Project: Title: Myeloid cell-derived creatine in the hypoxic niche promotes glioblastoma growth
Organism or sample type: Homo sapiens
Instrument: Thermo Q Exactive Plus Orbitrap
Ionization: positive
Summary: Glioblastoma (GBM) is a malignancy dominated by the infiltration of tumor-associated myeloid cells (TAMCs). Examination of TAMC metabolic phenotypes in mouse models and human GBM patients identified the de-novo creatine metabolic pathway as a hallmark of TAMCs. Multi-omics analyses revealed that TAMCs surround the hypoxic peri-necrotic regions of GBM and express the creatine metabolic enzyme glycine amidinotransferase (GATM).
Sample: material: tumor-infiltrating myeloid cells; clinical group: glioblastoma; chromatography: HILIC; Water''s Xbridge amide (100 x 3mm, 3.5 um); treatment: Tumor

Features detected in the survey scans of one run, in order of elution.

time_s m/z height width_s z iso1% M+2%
750 357.9337 2.7e5 76 1 16 14
750 256.8989 2.5e5 76 - - -
750 240.9249 2.5e5 68 - - -
750 302.9460 1.8e5 46 - - -
750 354.8757 8.4e4 66 - - -
750 474.8361 8.4e4 58 - - -
750 376.8575 8.0e4 72 - - -
750 458.8615 7.0e4 30 - - -
750 272.8729 4.8e4 78 - - -
750 454.8164 3.5e4 26 - - -
750 512.8607 3.5e4 42 - - -
750 115.0946 2.3e4 18 - - -
750 382.8653 2.2e4 46 - - -
750 121.0162 1.9e4 34 - - -
750 349.1834 1.8e4 10 - - -
750 200.1110 1.5e4 22 - - -
750 164.0818 1.3e4 26 - - -
752 324.0590 1.1e5 12 - - -
752 262.9070 1.1e5 68 - - -
752 452.8394 6.5e4 56 - - -
752 162.1124 5.6e4 14 - - -
752 282.0224 5.3e4 88 - - -
752 496.8169 4.1e4 44 - - -
752 422.9046 4.0e4 28 - - -
752 572.8102 3.4e4 16 - - -
752 476.7981 3.4e4 36 - - -
752 400.9225 2.7e4 38 - - -
752 396.8314 2.1e4 64 - - -
754 436.8657 8.7e4 54 - - -
754 158.1732 2.1e4 28 - - -
754 283.1751 1.9e4 44 - - -
754 558.8378 1.6e4 26 - - -
756 314.9639 1.0e5 12 - - -
756 292.9821 6.8e4 12 - - -
756 278.0636 6.7e4 12 - - -
756 243.0264 6.6e4 14 - - -
756 330.9379 4.5e4 10 - - -
756 261.0371 4.3e4 10 - - -
756 340.9018 3.7e4 82 - - -
756 176.9946 2.4e4 12 - - -
